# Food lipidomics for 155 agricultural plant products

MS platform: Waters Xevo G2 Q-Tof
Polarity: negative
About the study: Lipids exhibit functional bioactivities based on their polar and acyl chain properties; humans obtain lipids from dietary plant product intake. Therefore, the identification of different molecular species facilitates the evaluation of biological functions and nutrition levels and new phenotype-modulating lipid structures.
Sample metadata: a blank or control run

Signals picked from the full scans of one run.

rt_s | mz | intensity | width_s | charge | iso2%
335 | 795.438 | 1.2e2 | 3 | - | -
336 | 322.717 | 3.7e2 | 2 | - | -
336 | 134.036 | 3.0e2 | 3 | - | -
336 | 110.039 | 1.1e2 | 2 | - | -
336 | 137.011 | 2.1e2 | 3 | - | -
336 | 142.887 | 1.3e2 | 3 | - | -
336 | 174.959 | 1.1e2 | 2 | - | -
337 | 144.882 | 3.0e2 | 4 | - | -
337 | 694.457 | 2.2e2 | 4 | - | -
337 | 146.969 | 1.2e2 | 3 | - | -
337 | 216.912 | 3.1e2 | 3 | - | -
337 | 162.836 | 2.3e2 | 3 | - | -
337 | 182.839 | 1.8e2 | 1 | - | -
337 | 297.868 | 1.5e2 | 2 | - | -
337 | 137.033 | 1.4e2 | 2 | - | -
338 | 654.584 | 4.0e2 | 3 | - | -
338 | 169.876 | 1.7e2 | 2 | - | -
338 | 113.001 | 1.9e2 | 2 | - | -
338 | 124.056 | 9.4e1 | 3 | - | -
338 | 150.066 | 1.2e2 | 2 | - | -
338 | 324.714 | 1.0e2 | 2 | - | -
339 | 106.039 | 2.4e2 | 3 | - | -
339 | 221.846 | 3.9e2 | 2 | - | -
339 | 318.718 | 2.6e2 | 1 | - | -
339 | 130.044 | 8.6e1 | 2 | - | -
339 | 174.956 | 1.4e2 | 3 | - | -
339 | 698.477 | 1.1e2 | 2 | - | -
339 | 189.860 | 2.1e2 | 1 | - | -
339 | 655.579 | 1.9e2 | 2 | - | -
339 | 141.871 | 9.5e1 | 3 | - | -
340 | 142.884 | 2.8e2 | 6 | - | -
340 | 107.024 | 2.1e2 | 3 | - | -
340 | 123.059 | 1.4e2 | 3 | - | -
340 | 136.054 | 1.2e2 | 2 | - | -
340 | 756.440 | 1.4e2 | 1 | - | -
340 | 129.021 | 1.2e2 | 3 | - | -
340 | 255.822 | 2.7e2 | 3 | - | -
340 | 144.882 | 2.1e2 | 2 | - | -
340 | 673.477 | 2.1e2 | 2 | - | -
341 | 318.722 | 1.6e2 | 2 | - | -
341 | 124.052 | 2.0e2 | 2 | - | -
341 | 130.043 | 1.4e2 | 2 | - | -
341 | 121.043 | 1.4e2 | 1 | - | -
341 | 189.866 | 1.0e2 | 2 | - | -
342 | 148.049 | 1.6e2 | 2 | - | -
342 | 261.892 | 1.1e2 | 2 | - | -
342 | 670.444 | 1.3e2 | 3 | - | -
343 | 318.716 | 1.3e2 | 3 | - | -
343 | 734.460 | 9.7e1 | 3 | - | -
343 | 263.887 | 1.5e2 | 2 | - | -
343 | 106.039 | 1.4e2 | 1 | - | -
343 | 113.034 | 1.2e2 | 2 | - | -
344 | 669.449 | 3.4e2 | 2 | - | -
344 | 672.460 | 2.1e2 | 2 | - | -
344 | 128.034 | 8.9e1 | 2 | - | -
344 | 673.481 | 2.9e2 | 2 | - | -
344 | 286.750 | 1.0e2 | 2 | - | -
344 | 142.881 | 2.1e2 | 3 | - | -
345 | 322.717 | 3.3e2 | 5 | - | -
345 | 123.059 | 1.9e2 | 4 | - | -
345 | 130.041 | 1.8e2 | 1 | - | -
345 | 137.005 | 1.8e2 | 1 | - | -
345 | 670.456 | 1.6e2 | 3 | - | -
345 | 221.848 | 3.6e2 | 2 | - | -
345 | 162.843 | 3.0e2 | 4 | - | -
346 | 127.056 | 1.5e2 | 2 | - | -
346 | 693.457 | 3.3e2 | 2 | - | -
346 | 320.716 | 3.1e2 | 5 | - | -
346 | 137.009 | 2.2e2 | 2 | - | -
346 | 670.469 | 1.7e2 | 2 | - | -
346 | 187.866 | 1.6e2 | 2 | - | -
346 | 221.842 | 4.0e2 | 3 | - | -
346 | 472.774 | 9.7e1 | 2 | - | -
346 | 669.441 | 3.2e2 | 1 | - | -
346 | 142.885 | 2.6e2 | 2 | - | -
346 | 791.429 | 1.5e2 | 2 | - | -
346 | 110.036 | 1.2e2 | 2 | - | -
346 | 756.448 | 1.0e2 | 1 | - | -
347 | 174.957 | 2.0e2 | 2 | - | -
347 | 130.046 | 2.3e2 | 2 | - | -
347 | 175.057 | 9.0e1 | 1 | - | -
347 | 693.448 | 3.5e2 | 3 | - | -
347 | 694.466 | 1.5e2 | 1 | - | -
348 | 134.037 | 1.1e2 | 2 | - | -
348 | 324.712 | 1.6e2 | 2 | - | -
348 | 124.051 | 1.3e2 | 3 | - | -
348 | 793.426 | 3.6e2 | 2 | - | -
349 | 162.838 | 2.7e2 | 2 | - | -
349 | 673.485 | 1.4e2 | 2 | - | -
349 | 144.879 | 1.6e2 | 2 | - | -
349 | 146.876 | 1.2e2 | 1 | - | -
349 | 107.029 | 9.3e1 | 2 | - | -
349 | 257.821 | 3.4e2 | 4 | - | -
349 | 263.891 | 8.7e1 | 3 | - | -
350 | 144.883 | 3.5e2 | 5 | - | -
350 | 322.717 | 2.9e2 | 2 | - | -
350 | 181.938 | 1.4e2 | 3 | - | -
350 | 123.057 | 2.2e2 | 3 | - | -
350 | 240.870 | 2.0e2 | 1 | - | -
350 | 189.861 | 1.3e2 | 3 | - | -
351 | 669.455 | 3.4e2 | 2 | - | -
351 | 169.877 | 1.4e2 | 2 | - | -
351 | 672.467 | 3.7e2 | 3 | - | -
351 | 791.410 | 3.6e2 | 2 | - | -
352 | 127.052 | 1.1e2 | 7 | - | -
352 | 174.960 | 1.0e2 | 3 | - | -
352 | 110.032 | 2.8e2 | 1 | - | -
352 | 128.036 | 1.6e2 | 1 | - | -
352 | 322.710 | 2.1e2 | 2 | - | -
353 | 221.838 | 3.2e2 | 1 | - | -
353 | 697.486 | 3.0e2 | 2 | - | -
353 | 142.884 | 3.0e2 | 3 | - | -
353 | 322.717 | 3.0e2 | 3 | - | -
353 | 324.716 | 2.1e2 | 2 | - | -
353 | 146.971 | 9.8e1 | 3 | - | -
353 | 194.930 | 2.2e2 | 1 | - | -
353 | 187.864 | 1.3e2 | 2 | - | -
354 | 148.050 | 1.5e2 | 1 | - | -
354 | 769.420 | 1.3e2 | 1 | - | -
354 | 197.908 | 2.6e2 | 1 | - | -
354 | 137.009 | 2.6e2 | 1 | - | -
354 | 137.038 | 2.4e2 | 2 | - | -
354 | 199.804 | 3.6e2 | 5 | - | -
354 | 162.838 | 3.6e2 | 3 | - | -
354 | 174.955 | 2.0e2 | 2 | - | -
355 | 160.840 | 3.2e2 | 1 | - | -
355 | 673.475 | 2.8e2 | 3 | - | -
356 | 696.449 | 2.0e2 | 2 | - | -
356 | 123.057 | 2.1e2 | 4 | - | -
356 | 134.032 | 1.4e2 | 2 | - | -
356 | 124.056 | 1.2e2 | 2 | - | -
357 | 255.824 | 3.5e2 | 2 | - | -
357 | 148.052 | 1.5e2 | 2 | - | -
357 | 672.458 | 3.0e2 | 4 | - | -
357 | 106.040 | 2.8e2 | 4 | - | -
357 | 691.425 | 1.8e2 | 2 | - | -
357 | 146.965 | 1.4e2 | 2 | - | -
357 | 107.025 | 1.3e2 | 4 | - | -
357 | 139.007 | 1.1e2 | 2 | - | -
358 | 216.908 | 3.2e2 | 3 | - | -
358 | 144.879 | 2.0e2 | 6 | - | -
358 | 134.866 | 1.8e2 | 1 | - | -
358 | 670.457 | 1.7e2 | 2 | - | -
358 | 286.752 | 1.5e2 | 4 | - | -
358 | 160.839 | 2.4e2 | 2 | - | -
359 | 261.896 | 1.6e2 | 2 | - | -
359 | 257.815 | 1.6e2 | 3 | - | -
359 | 144.883 | 3.6e2 | 2 | - | -
359 | 767.409 | 1.3e2 | 1 | - | -
359 | 138.028 | 1.4e2 | 1 | - | -
359 | 133.040 | 1.1e2 | 2 | - | -
360 | 697.476 | 2.8e2 | 7 | - | -
360 | 182.837 | 2.3e2 | 2 | - | -
360 | 121.042 | 1.2e2 | 1 | - | -
360 | 168.990 | 1.1e2 | 3 | - | -
360 | 144.880 | 2.9e2 | 2 | - | -
361 | 162.835 | 2.2e2 | 1 | - | -
361 | 121.033 | 8.8e1 | 2 | - | -
361 | 669.448 | 3.2e2 | 6 | - | -
361 | 123.055 | 2.7e2 | 1 | - | -
362 | 144.884 | 2.7e2 | 2 | - | -
362 | 162.840 | 1.9e2 | 2 | - | -
362 | 734.454 | 9.2e1 | 1 | - | -
362 | 789.402 | 1.0e2 | 2 | - | -
362 | 137.009 | 2.0e2 | 3 | - | -
362 | 791.428 | 1.4e2 | 2 | - | -
362 | 261.891 | 1.3e2 | 2 | - | -
363 | 318.727 | 1.3e2 | 2 | - | -
363 | 146.965 | 2.0e2 | 1 | - | -
363 | 669.438 | 1.7e2 | 2 | - | -
363 | 694.475 | 1.3e2 | 2 | - | -
363 | 693.435 | 2.8e2 | 2 | - | -
363 | 672.478 | 2.5e2 | 3 | 1 | -
363 | 815.422 | 2.2e2 | 1 | - | -
363 | 137.039 | 1.1e2 | 3 | - | -
364 | 162.836 | 1.4e2 | 2 | - | -
364 | 139.007 | 1.1e2 | 3 | - | -
364 | 216.915 | 3.2e2 | 3 | - | -
364 | 673.471 | 1.2e2 | 2 | - | -
364 | 110.044 | 1.2e2 | 1 | - | -
365 | 146.877 | 1.8e2 | 2 | - | -
365 | 199.808 | 1.7e2 | 1 | - | -
365 | 221.845 | 3.6e2 | 1 | - | -
365 | 123.059 | 3.5e2 | 2 | - | -
365 | 174.956 | 1.8e2 | 2 | - | -
365 | 106.044 | 1.3e2 | 1 | - | -
365 | 769.407 | 1.0e2 | 2 | - | -
366 | 144.880 | 3.6e2 | 3 | - | -
366 | 255.821 | 2.1e2 | 4 | - | -
366 | 125.033 | 9.9e1 | 1 | - | -
366 | 697.470 | 2.5e2 | 2 | - | -
367 | 693.446 | 3.1e2 | 5 | - | -
367 | 322.713 | 2.9e2 | 1 | - | -
367 | 669.446 | 2.7e2 | 1 | - | -
367 | 123.054 | 2.2e2 | 2 | - | -
368 | 106.041 | 3.1e2 | 1 | - | -
368 | 162.840 | 1.9e2 | 3 | - | -
368 | 220.846 | 1.4e2 | 2 | - | -
368 | 136.054 | 9.8e1 | 3 | - | -
369 | 137.006 | 1.3e2 | 1 | - | -
369 | 216.912 | 3.8e2 | 1 | - | -
369 | 124.049 | 1.9e2 | 2 | - | -
369 | 698.476 | 9.1e1 | 2 | - | -
369 | 286.754 | 1.6e2 | 3 | - | -
369 | 146.966 | 1.5e2 | 3 | - | -
369 | 130.040 | 1.3e2 | 2 | - | -
370 | 154.921 | 9.8e1 | 2 | - | -
370 | 221.843 | 3.8e2 | 4 | - | -
370 | 199.805 | 3.4e2 | 6 | - | -
370 | 221.836 | 2.9e2 | 2 | - | -
370 | 181.938 | 1.4e2 | 2 | - | -
370 | 322.715 | 3.7e2 | 5 | - | -
370 | 324.722 | 1.7e2 | 2 | - | -
370 | 770.449 | 1.5e2 | 3 | - | -
371 | 160.839 | 3.5e2 | 1 | - | -
371 | 174.956 | 1.8e2 | 5 | - | -
371 | 106.041 | 2.7e2 | 3 | - | -
371 | 693.443 | 3.6e2 | 2 | - | -
371 | 144.885 | 2.4e2 | 2 | - | -
371 | 162.841 | 2.2e2 | 2 | - | -
371 | 694.456 | 1.9e2 | 2 | - | -
372 | 107.027 | 1.1e2 | 2 | - | -
372 | 120.057 | 8.5e1 | 2 | - | -
372 | 324.705 | 1.6e2 | 1 | - | -
373 | 162.837 | 2.8e2 | 2 | - | -
373 | 134.868 | 9.5e1 | 2 | - | -
373 | 120.057 | 8.5e1 | 2 | - | -
373 | 324.715 | 2.1e2 | 2 | - | -
373 | 160.841 | 3.2e2 | 1 | - | -
373 | 137.010 | 1.3e2 | 1 | - | -
374 | 696.473 | 3.2e2 | 6 | - | -
374 | 257.816 | 3.6e2 | 2 | - | -
374 | 146.878 | 2.1e2 | 2 | - | -
374 | 216.909 | 2.8e2 | 2 | - | -
374 | 142.883 | 2.6e2 | 3 | - | -
374 | 123.055 | 2.3e2 | 1 | - | -
374 | 182.838 | 1.7e2 | 6 | - | -
374 | 791.416 | 2.0e2 | 2 | - | -
374 | 187.946 | 1.4e2 | 3 | - | -
375 | 121.044 | 2.0e2 | 2 | - | -
375 | 691.436 | 1.4e2 | 8 | - | -
375 | 318.719 | 1.0e2 | 2 | - | -
375 | 127.049 | 1.3e2 | 4 | - | -
376 | 673.474 | 1.8e2 | 2 | - | -
376 | 322.721 | 2.8e2 | 3 | - | -
376 | 134.035 | 9.6e1 | 2 | - | -
376 | 670.445 | 1.2e2 | 2 | - | -
376 | 732.424 | 1.1e2 | 2 | - | -
377 | 320.715 | 3.6e2 | 7 | - | -
377 | 121.032 | 1.7e2 | 1 | - | -
377 | 119.033 | 1.3e2 | 2 | - | -
377 | 154.920 | 8.7e1 | 4 | - | -
377 | 144.881 | 2.7e2 | 4 | - | -
377 | 199.804 | 2.6e2 | 2 | - | -
378 | 793.427 | 1.9e2 | 2 | - | -
378 | 691.421 | 1.6e2 | 3 | - | -
378 | 693.440 | 3.1e2 | 3 | - | -
378 | 322.712 | 3.2e2 | 3 | - | -
379 | 255.824 | 3.9e2 | 4 | - | -
379 | 137.010 | 1.8e2 | 2 | - | -
379 | 158.889 | 1.2e2 | 1 | - | -
379 | 216.907 | 3.7e2 | 1 | - | -
379 | 199.807 | 3.3e2 | 5 | - | -
379 | 144.876 | 1.7e2 | 1 | - | -
379 | 124.053 | 1.4e2 | 2 | - | -
379 | 106.041 | 1.8e2 | 7 | - | -
379 | 143.864 | 1.1e2 | 4 | - | -
380 | 106.035 | 1.8e2 | 2 | - | -
380 | 756.452 | 1.5e2 | 4 | - | -
380 | 669.440 | 3.9e2 | 3 | - | -
380 | 231.932 | 9.5e1 | 3 | - | -
380 | 136.051 | 1.6e2 | 2 | - | -
381 | 485.271 | 1.1e2 | 2 | - | -
381 | 181.943 | 2.1e2 | 2 | - | -
382 | 673.471 | 2.2e2 | 3 | - | -
382 | 324.716 | 1.6e2 | 2 | - | -
382 | 110.044 | 1.2e2 | 2 | - | -
382 | 318.709 | 2.5e2 | 1 | - | -
382 | 696.451 | 2.0e2 | 2 | - | -
382 | 187.941 | 1.0e2 | 2 | - | -
383 | 219.845 | 3.8e2 | 2 | - | -
383 | 697.477 | 3.0e2 | 2 | - | -
383 | 758.456 | 1.7e2 | 1 | - | -
383 | 257.822 | 1.8e2 | 3 | - | -
383 | 148.054 | 1.7e2 | 2 | - | -
383 | 127.051 | 1.7e2 | 2 | - | -
384 | 137.014 | 1.8e2 | 2 | - | -
384 | 123.058 | 2.1e2 | 2 | - | -
384 | 257.815 | 1.8e2 | 5 | - | -
384 | 756.430 | 2.3e2 | 1 | - | -
384 | 162.839 | 2.3e2 | 1 | - | -
385 | 144.882 | 3.2e2 | 6 | - | -
385 | 669.449 | 3.8e2 | 2 | - | -
385 | 255.822 | 3.5e2 | 2 | - | -
385 | 142.885 | 2.4e2 | 3 | - | -
385 | 181.938 | 2.0e2 | 2 | - | -
385 | 691.447 | 1.8e2 | 2 | - | -
385 | 107.025 | 1.5e2 | 4 | - | -
386 | 199.802 | 3.7e2 | 2 | - | -
386 | 204.936 | 2.3e2 | 2 | - | -
386 | 160.842 | 2.5e2 | 5 | - | -
386 | 146.971 | 1.2e2 | 2 | - | -
386 | 696.465 | 2.9e2 | 2 | - | -
386 | 134.036 | 1.2e2 | 3 | - | -
387 | 696.478 | 2.9e2 | 2 | - | -
387 | 221.846 | 2.5e2 | 2 | - | -
387 | 670.454 | 2.4e2 | 2 | - | -
387 | 136.046 | 1.7e2 | 2 | - | -
387 | 194.926 | 1.5e2 | 3 | - | -
387 | 795.440 | 1.2e2 | 2 | - | -
387 | 174.957 | 8.9e1 | 2 | - | -
387 | 320.717 | 2.7e2 | 4 | - | -
387 | 672.462 | 3.0e2 | 4 | - | -
387 | 318.720 | 2.0e2 | 2 | - | -
388 | 160.846 | 1.6e2 | 2 | - | -
388 | 322.712 | 3.2e2 | 2 | - | -
388 | 697.482 | 1.9e2 | 1 | - | -
388 | 182.838 | 1.2e2 | 3 | - | -
388 | 136.052 | 1.1e2 | 3 | - | -
388 | 216.909 | 2.4e2 | 1 | - | -
389 | 159.897 | 1.3e2 | 2 | - | -
389 | 697.468 | 3.1e2 | 2 | - | -
389 | 696.459 | 1.6e2 | 2 | - | -
389 | 137.011 | 2.6e2 | 3 | - | -
389 | 137.041 | 1.2e2 | 1 | - | -
390 | 194.931 | 1.7e2 | 2 | - | -
391 | 257.815 | 4.0e2 | 3 | - | -
391 | 670.449 | 1.8e2 | 2 | - | -
391 | 148.052 | 3.5e2 | 2 | - | -
391 | 231.926 | 3.2e2 | 2 | - | -
391 | 146.879 | 1.2e2 | 2 | - | -
391 | 130.047 | 2.7e2 | 2 | - | -
391 | 226.896 | 8.6e1 | 2 | - | -
392 | 696.484 | 1.5e2 | 2 | - | -
392 | 144.880 | 3.6e2 | 3 | - | -
392 | 112.997 | 1.5e2 | 2 | - | -
392 | 791.403 | 1.4e2 | 2 | - | -
392 | 142.884 | 3.2e2 | 1 | - | -
392 | 694.441 | 2.3e2 | 3 | - | -
392 | 112.989 | 1.5e2 | 2 | - | -
392 | 199.802 | 3.1e2 | 3 | - | -
392 | 162.837 | 2.7e2 | 4 | - | -
392 | 181.938 | 2.3e2 | 2 | - | -
393 | 123.056 | 2.2e2 | 2 | - | -
393 | 130.039 | 1.1e2 | 4 | - | -
393 | 322.722 | 3.0e2 | 2 | - | -
393 | 322.712 | 3.1e2 | 3 | - | -
393 | 238.891 | 1.5e2 | 2 | - | -
393 | 131.039 | 8.6e1 | 1 | - | -
393 | 216.906 | 2.8e2 | 4 | - | -
393 | 112.041 | 2.4e2 | 3 | - | -
393 | 110.040 | 1.2e2 | 2 | - | -
394 | 123.060 | 1.1e2 | 1 | - | -
394 | 106.037 | 2.4e2 | 1 | - | -
394 | 124.044 | 1.1e2 | 2 | - | -
394 | 195.810 | 3.7e2 | 1 | - | -
394 | 320.714 | 2.5e2 | 4 | - | -
395 | 142.882 | 3.6e2 | 2 | - | -
396 | 672.462 | 2.6e2 | 3 | - | -
396 | 164.838 | 1.5e2 | 1 | - | -
396 | 257.822 | 2.6e2 | 3 | - | -
396 | 769.422 | 2.4e2 | 1 | - | -
396 | 160.841 | 1.8e2 | 1 | - | -
396 | 137.003 | 1.2e2 | 3 | - | -
396 | 691.432 | 1.1e2 | 5 | - | -
396 | 123.057 | 2.0e2 | 1 | - | -
396 | 182.838 | 1.8e2 | 1 | - | -
396 | 124.052 | 1.3e2 | 1 | - | -
397 | 120.054 | 1.4e2 | 2 | - | -
397 | 216.911 | 2.3e2 | 2 | - | -
397 | 125.038 | 9.2e1 | 2 | - | -
397 | 261.895 | 2.2e2 | 3 | - | -
397 | 318.711 | 1.8e2 | 1 | - | -
398 | 320.716 | 3.0e2 | 2 | - | -
398 | 160.844 | 1.7e2 | 2 | - | -
398 | 696.447 | 1.4e2 | 2 | - | -
399 | 694.450 | 1.6e2 | 3 | - | -
399 | 162.837 | 2.6e2 | 2 | - | -
399 | 255.822 | 2.5e2 | 2 | - | -
399 | 791.420 | 1.9e2 | 7 | - | -
399 | 174.955 | 1.6e2 | 3 | - | -
399 | 734.468 | 1.4e2 | 2 | - | -
399 | 123.060 | 2.3e2 | 2 | - | -
399 | 324.724 | 1.5e2 | 2 | - | -
400 | 144.882 | 3.9e2 | 1 | - | -
400 | 181.939 | 1.8e2 | 2 | - | -
400 | 160.836 | 1.1e2 | 3 | - | -
400 | 146.967 | 2.6e2 | 2 | - | -
400 | 485.275 | 2.0e2 | 2 | - | -
400 | 255.817 | 1.8e2 | 1 | - | -
400 | 154.917 | 8.9e1 | 3 | - | -
400 | 216.910 | 3.2e2 | 2 | - | -
401 | 694.454 | 2.2e2 | 1 | - | -
401 | 201.804 | 1.1e2 | 3 | - | -
401 | 122.026 | 1.1e2 | 1 | - | -
401 | 691.426 | 1.1e2 | 2 | - | -
401 | 769.433 | 2.7e2 | 2 | - | -
401 | 696.460 | 2.2e2 | 5 | - | -
401 | 134.039 | 1.2e2 | 2 | - | -
401 | 137.011 | 1.0e2 | 3 | - | -
